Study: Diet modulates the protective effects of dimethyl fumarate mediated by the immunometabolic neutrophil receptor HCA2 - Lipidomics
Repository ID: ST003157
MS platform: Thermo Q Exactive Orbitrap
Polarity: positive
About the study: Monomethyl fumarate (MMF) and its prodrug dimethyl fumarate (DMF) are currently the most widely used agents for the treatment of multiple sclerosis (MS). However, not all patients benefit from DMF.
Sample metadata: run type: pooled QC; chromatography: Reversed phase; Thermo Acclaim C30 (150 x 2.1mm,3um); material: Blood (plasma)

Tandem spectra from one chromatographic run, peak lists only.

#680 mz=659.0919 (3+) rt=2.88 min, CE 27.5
large (33-100%)	177.1124; 307.2643; 309.2805
medium (8-33%)	155.0707; 175.0961; 217.9809; 277.9323; 1509.0833

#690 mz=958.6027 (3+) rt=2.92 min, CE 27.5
large (33-100%)	309.2796
medium (8-33%)	307.2641; 310.2834
small (0-8%)	199.0976; 221.1390; 239.1496; 283.1768; 287.1495; 308.2684; 311.2864; 327.2008; 328.2066; 331.1763; 371.2298; 415.2564; 419.2307; 463.2565; 507.2816

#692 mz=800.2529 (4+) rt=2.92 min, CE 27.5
large (33-100%)	309.2798
medium (8-33%)	310.2826
small (0-8%)	219.1237; 221.1386; 239.1494; 243.1245; 283.1758; 323.6568; 327.2024; 331.1779; 371.2287; 375.2033; 415.5421; 459.2841; 507.2812; 530.5454; 736.1552; 982.0033

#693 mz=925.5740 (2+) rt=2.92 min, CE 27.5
large (33-100%)	133.0864; 177.1130; 309.2794
medium (8-33%)	131.0709; 142.1127; 168.7984; 173.7730; 206.7654; 310.2845; 327.2046; 1638.7030; 1759.1810

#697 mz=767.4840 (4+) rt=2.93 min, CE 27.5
large (33-100%)	309.2797
medium (8-33%)	310.2826
small (0-8%)	221.1387; 239.1495; 243.1231; 265.2536; 283.1750; 283.2634; 287.1503; 327.2027; 331.1757; 371.2289; 375.2043; 415.2576; 419.2299; 1297.1406; 1602.9166; 2285.8196

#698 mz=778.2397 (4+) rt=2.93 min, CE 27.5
large (33-100%)	309.2797
medium (8-33%)	310.2827
small (0-8%)	221.1382; 239.1494; 283.1757; 283.2639; 287.1498; 327.2024; 371.2301; 375.2052; 415.2588; 419.2291; 463.2525; 503.3082; 507.2872; 731.6595; 1105.3579; 1502.9103

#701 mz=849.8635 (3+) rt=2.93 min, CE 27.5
large (33-100%)	309.2796
medium (8-33%)	177.1126; 310.2828
small (0-8%)	175.0967; 195.1224; 199.0970; 221.1380; 239.1497; 243.1235; 283.1766; 283.2654; 327.2032; 331.1733; 371.2292; 375.2010; 419.2280; 503.3104; 507.2814

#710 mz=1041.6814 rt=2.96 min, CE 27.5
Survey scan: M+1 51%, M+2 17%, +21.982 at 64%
large (33-100%)	184.0740
medium (8-33%)	104.1074; 546.3572
small (0-8%)	86.0966; 91.9531; 198.0893; 258.1106; 478.3286; 496.3409; 528.3469

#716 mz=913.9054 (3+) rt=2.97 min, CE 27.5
large (33-100%)	309.2796
medium (8-33%)	307.2639; 310.2829
small (0-8%)	199.0976; 221.1392; 239.1496; 243.1230; 283.1759; 287.1485; 308.2681; 327.2016; 331.1774; 371.2279; 375.2021; 415.2551; 419.2295; 463.2545; 507.2839

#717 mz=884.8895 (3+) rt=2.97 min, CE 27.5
large (33-100%)	309.2797
medium (8-33%)	310.2828
small (0-8%)	195.1231; 199.0967; 221.1391; 239.1497; 243.1237; 283.1759; 283.2640; 287.1487; 327.2027; 331.1779; 371.2289; 375.2026; 415.2552; 419.2313; 463.2568; 507.2840

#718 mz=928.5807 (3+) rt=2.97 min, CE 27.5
large (33-100%)	309.2797
medium (8-33%)	310.2830
small (0-8%)	195.1230; 199.0968; 221.1392; 239.1497; 243.1228; 265.2538; 283.1758; 287.1490; 327.2026; 331.1765; 371.2281; 375.2023; 415.2550; 419.2302; 463.2559; 507.2827

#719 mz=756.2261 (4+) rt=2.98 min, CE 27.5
large (33-100%)	309.2798
medium (8-33%)	310.2831
small (0-8%)	221.1386; 239.1496; 243.1230; 283.1760; 283.2635; 287.1501; 327.2031; 331.1765; 371.2278; 375.2051; 415.2569; 419.2276; 459.2848; 507.2817; 2134.5435; 2469.1750

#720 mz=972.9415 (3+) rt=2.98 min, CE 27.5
large (33-100%)	309.2798
medium (8-33%)	310.2825
small (0-8%)	221.1387; 239.1500; 283.1770; 287.1506; 327.2019; 371.2294; 375.2027; 415.2556; 419.2314; 463.2572; 507.2794; 509.6168; 551.3093; 1010.5926; 1161.3248; 2806.3440

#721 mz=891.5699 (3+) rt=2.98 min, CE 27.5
large (33-100%)	283.2641; 307.2641
medium (8-33%)	184.0738; 283.1756; 284.2678; 309.2785; 375.2009; 546.3591
small (0-8%)	239.1491; 243.1234; 287.1499; 289.2530; 327.2036; 333.2797; 371.2295; 415.2543; 419.2295; 463.2558

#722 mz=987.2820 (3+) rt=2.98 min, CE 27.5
large (33-100%)	309.2795
medium (8-33%)	310.2827
small (0-8%)	221.1387; 283.1753; 287.1497; 327.2032; 331.1735; 371.2292; 375.2057; 415.2555; 419.2297; 438.2331; 438.3111; 547.3369; 609.8859; 835.1149; 1204.7844; 1291.6355

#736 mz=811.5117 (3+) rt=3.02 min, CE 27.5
large (33-100%)	309.2797
medium (8-33%)	177.1128; 310.2834
small (0-8%)	175.0969; 195.1230; 199.0967; 221.1383; 239.1495; 243.1238; 283.1760; 283.2639; 287.1501; 327.2022; 331.1773; 371.2296; 375.2032; 415.2558; 463.2574

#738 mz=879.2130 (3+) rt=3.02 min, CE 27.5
large (33-100%)	309.2798
medium (8-33%)	310.2833
small (0-8%)	199.0971; 221.1381; 239.1501; 283.1759; 287.1506; 327.2028; 371.2287; 375.2025; 415.2558; 419.2281; 459.2853; 463.2527; 496.3481; 1126.8500; 1492.7809; 1546.4323

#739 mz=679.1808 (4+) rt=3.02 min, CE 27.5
large (33-100%)	309.2799
medium (8-33%)	203.1915; 219.5306; 221.4124; 283.1729; 283.2636; 287.7412; 352.5054; 496.3445; 548.8823; 691.7996; 1216.4174

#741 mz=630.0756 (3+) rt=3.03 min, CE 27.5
large (33-100%)	133.0858; 177.1126; 307.2650
medium (8-33%)	136.4028; 138.3812; 144.6287; 149.3526; 163.2985; 175.0961; 186.7375; 195.8717; 218.2918; 283.2092; 481.1807; 1115.2576

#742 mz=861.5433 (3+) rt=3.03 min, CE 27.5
large (33-100%)	283.2639
medium (8-33%)	177.1130; 283.1772; 284.2675; 307.2640; 309.2805; 2272.1360
small (0-8%)	195.1234; 221.1391; 239.1500; 287.1516; 310.2845; 371.2326; 375.2023; 419.2251; 1083.8928; 1305.0442; 2419.4856

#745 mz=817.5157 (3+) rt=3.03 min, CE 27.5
large (33-100%)	177.1128; 283.2641; 307.2641; 309.2788
medium (8-33%)	199.0977; 239.1485; 283.1776; 284.2679; 310.2825; 459.2856; 509.9419; 1422.2881
small (0-8%)	195.1206; 217.1497; 356.0371; 379.9026; 417.6239; 498.2183

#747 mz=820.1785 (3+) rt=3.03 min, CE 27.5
large (33-100%)	309.2794
medium (8-33%)	177.1126; 310.2828
small (0-8%)	175.0967; 195.1238; 221.1388; 239.1504; 243.1231; 283.1758; 309.3149; 327.2021; 331.1780; 371.2285; 375.2016; 419.2272; 990.5298; 1675.1970; 2342.8269

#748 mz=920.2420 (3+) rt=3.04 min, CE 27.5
large (33-100%)	283.2639; 309.2796
medium (8-33%)	283.1784; 284.2670; 310.2831; 327.2021; 371.2308; 488.0645; 526.8107; 1508.3501; 1888.0128; 2119.6848; 2167.4409
small (0-8%)	193.3872; 285.9670; 344.1150

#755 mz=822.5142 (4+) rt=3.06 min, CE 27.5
large (33-100%)	309.2794; 310.2825
medium (8-33%)	283.1779
small (0-8%)	232.3652; 309.3086; 327.2002; 645.4666; 740.2864; 771.8146; 839.8682

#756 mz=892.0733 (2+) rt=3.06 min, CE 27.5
large (33-100%)	133.0863; 307.2643
medium (8-33%)	131.0704; 177.1124; 283.2630; 284.2669; 308.2669; 309.2798
small (0-8%)	155.0705; 175.0963; 283.1758; 287.1494; 310.2810; 331.1765; 371.2289; 419.2283; 1198.5269; 1507.8713

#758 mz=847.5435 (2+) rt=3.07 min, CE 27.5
large (33-100%)	133.0863; 307.2639
medium (8-33%)	131.0702; 155.0699; 177.1124; 283.2636; 284.2672; 309.2800; 375.2036
small (0-8%)	137.0601; 175.0968; 221.1387; 239.1497; 283.1767; 287.1496; 327.2020; 371.2278; 419.2289

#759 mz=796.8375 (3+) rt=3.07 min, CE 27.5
large (33-100%)	309.2797
medium (8-33%)	177.1126; 283.1766; 310.2828
small (0-8%)	175.0966; 195.1231; 199.0968; 221.1402; 239.1494; 243.1227; 283.2648; 287.1481; 327.2030; 331.1766; 371.2277; 375.2046; 415.2579; 463.2563

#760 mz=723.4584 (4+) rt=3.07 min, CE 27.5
large (33-100%)	309.2796
medium (8-33%)	283.1761; 283.2639; 310.2835
small (0-8%)	199.0964; 221.1390; 239.1477; 243.1234; 263.0689; 281.1799; 287.1493; 299.4099; 327.2031; 342.1440; 411.1842; 502.7243; 503.3098; 623.9628

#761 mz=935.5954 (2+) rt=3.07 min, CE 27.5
large (33-100%)	133.0864; 307.2643
medium (8-33%)	137.0603; 177.1122; 283.1760; 283.2634; 309.2794; 310.2821; 375.2035; 618.4136; 645.0348; 779.0767; 1514.4869; 1664.6506
small (0-8%)	131.0705; 266.2679; 289.2527; 483.9986

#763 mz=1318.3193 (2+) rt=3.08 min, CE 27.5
large (33-100%)	309.2795
medium (8-33%)	235.8422; 304.5183; 310.2830; 518.3209; 743.5887; 966.9781; 1466.8512; 2141.7444; 2263.3662
small (0-8%)	210.6255
